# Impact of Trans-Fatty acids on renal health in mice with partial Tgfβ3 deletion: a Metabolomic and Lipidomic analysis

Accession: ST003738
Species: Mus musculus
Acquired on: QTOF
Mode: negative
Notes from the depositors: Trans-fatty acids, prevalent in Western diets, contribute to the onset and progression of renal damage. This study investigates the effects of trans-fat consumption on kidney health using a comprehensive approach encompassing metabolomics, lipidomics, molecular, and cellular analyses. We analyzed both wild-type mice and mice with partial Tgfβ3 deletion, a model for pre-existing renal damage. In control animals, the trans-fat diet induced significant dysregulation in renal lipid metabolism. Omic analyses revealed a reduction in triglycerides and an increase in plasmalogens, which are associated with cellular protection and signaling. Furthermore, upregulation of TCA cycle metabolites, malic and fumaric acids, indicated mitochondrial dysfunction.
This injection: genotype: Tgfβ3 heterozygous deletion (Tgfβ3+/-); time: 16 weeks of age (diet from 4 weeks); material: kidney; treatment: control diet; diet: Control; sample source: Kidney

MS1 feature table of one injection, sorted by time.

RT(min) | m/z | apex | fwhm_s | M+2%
3.98 | 637.355 | 1.5e3 | 17 | -
3.98 | 704.339 | 1.1e3 | 17 | -
4.02 | 409.273 | 2.7e3 | 19 | -
4.03 | 164.998 | 1.0e3 | 188 | -
4.05 | 311.039 | 1.0e3 | 28 | -
4.08 | 100.953 | 1.2e3 | 14 | -
4.10 | 664.347 | 1.6e3 | 16 | -
4.10 | 692.414 | 1.1e3 | 13 | -
4.15 | 578.085 | 1.3e3 | 328 | -
4.15 | 650.366 | 1.0e3 | 25 | -
4.17 | 506.326 | 2.1e3 | 10 | -
4.20 | 328.956 | 2.5e3 | 27 | -
4.22 | 621.360 | 1.5e3 | 18 | -
4.22 | 551.086 | 1.2e3 | 287 | -
4.25 | 604.361 | 1.3e3 | 15 | -
4.25 | 329.249 | 1.1e3 | 9 | -
4.27 | 620.356 | 4.1e3 | 18 | -
4.27 | 473.283 | 1.6e3 | 58 | -
4.27 | 477.067 | 1.2e3 | 140 | -
4.28 | 606.377 | 2.9e3 | 10 | -
4.28 | 235.926 | 1.7e3 | 25 | -
4.32 | 299.259 | 1.6e3 | 10 | -
4.35 | 262.913 | 1.1e3 | 129 | -
4.38 | 594.216 | 3.8e3 | 15 | 28
4.38 | 391.135 | 2.3e3 | 10 | 37
4.38 | 455.208 | 2.1e3 | 10 | -
4.38 | 467.191 | 2.0e3 | 10 | -
4.38 | 442.167 | 1.9e3 | 9 | -
4.38 | 460.213 | 1.8e3 | 15 | -
4.38 | 422.153 | 1.8e3 | 9 | -
4.38 | 656.396 | 1.7e3 | 8 | -
4.38 | 377.229 | 1.5e3 | 9 | -
4.38 | 518.091 | 1.5e3 | 10 | -
4.38 | 469.151 | 1.4e3 | 10 | -
4.38 | 565.263 | 1.4e3 | 12 | -
4.38 | 491.245 | 1.4e3 | 12 | -
4.38 | 433.219 | 1.3e3 | 8 | -
4.38 | 601.444 | 1.1e3 | 8 | -
4.38 | 668.236 | 1.1e3 | 11 | -
4.38 | 563.094 | 1.1e3 | 24 | -
4.38 | 531.122 | 1.0e3 | 8 | -
4.38 | 159.894 | 9.8e2 | 98 | -
4.40 | 481.206 | 3.9e3 | 9 | -
4.40 | 365.210 | 3.5e3 | 9 | -
4.40 | 580.361 | 2.5e3 | 10 | -
4.40 | 323.221 | 2.3e3 | 10 | -
4.40 | 463.232 | 2.2e3 | 13 | -
4.40 | 357.172 | 2.0e3 | 11 | -
4.40 | 363.214 | 2.0e3 | 9 | -
4.40 | 627.442 | 1.9e3 | 7 | -
4.40 | 385.192 | 1.8e3 | 11 | -
4.40 | 436.133 | 1.6e3 | 9 | -
4.40 | 437.231 | 1.6e3 | 10 | -
4.40 | 510.160 | 1.6e3 | 9 | -
4.40 | 547.094 | 1.5e3 | 13 | -
4.40 | 492.185 | 1.4e3 | 11 | -
4.40 | 563.089 | 1.3e3 | 18 | -
4.40 | 520.198 | 1.0e3 | 13 | -
4.40 | 347.144 | 9.6e2 | 8 | -
4.42 | 418.165 | 1.6e3 | 9 | -
4.42 | 441.192 | 1.6e3 | 7 | -
4.42 | 313.182 | 1.2e3 | 12 | -
4.48 | 452.286 | 2.1e3 | 19 | -
4.50 | 594.378 | 2.3e3 | 20 | -
4.50 | 305.249 | 1.0e3 | 6 | -
4.53 | 236.950 | 1.1e3 | 123 | -
4.55 | 494.326 | 1.4e3 | 10 | -
4.55 | 182.898 | 9.6e2 | 49 | -
4.58 | 352.857 | 2.0e3 | 209 | -
4.60 | 538.316 | 1.1e3 | 27 | -
4.63 | 630.378 | 1.8e3 | 16 | -
4.65 | 129.976 | 1.1e3 | 25 | -
4.65 | 202.929 | 1.0e3 | 10 | -
4.67 | 218.869 | 1.3e3 | 160 | -
4.70 | 282.011 | 2.5e3 | 295 | -
4.72 | 466.327 | 1.5e3 | 13 | -
4.72 | 136.949 | 1.1e3 | 55 | -
4.77 | 471.334 | 1.1e3 | 14 | -
4.77 | 120.954 | 1.0e3 | 197 | -
4.78 | 221.969 | 9.7e2 | 6 | -
4.82 | 582.378 | 1.9e3 | 24 | -
4.85 | 477.304 | 1.6e3 | 12 | -
4.88 | 652.103 | 1.4e3 | 383 | -
4.90 | 429.244 | 3.6e3 | 9 | -
4.90 | 417.151 | 1.9e3 | 9 | -
4.90 | 391.223 | 1.8e3 | 11 | -
4.90 | 489.248 | 1.7e3 | 12 | -
4.90 | 495.167 | 1.4e3 | 10 | -
4.90 | 468.184 | 1.3e3 | 12 | -
4.90 | 486.229 | 1.3e3 | 9 | -
4.90 | 448.169 | 1.3e3 | 8 | -
4.90 | 403.244 | 1.2e3 | 7 | -
4.90 | 536.176 | 1.1e3 | 12 | -
4.90 | 463.246 | 1.1e3 | 9 | -
4.90 | 389.229 | 1.1e3 | 9 | -
4.90 | 462.149 | 1.1e3 | 11 | -
4.90 | 517.261 | 1.1e3 | 9 | -
4.90 | 573.110 | 1.0e3 | 12 | -
4.92 | 620.233 | 2.4e3 | 11 | 30
4.92 | 507.221 | 2.3e3 | 10 | -
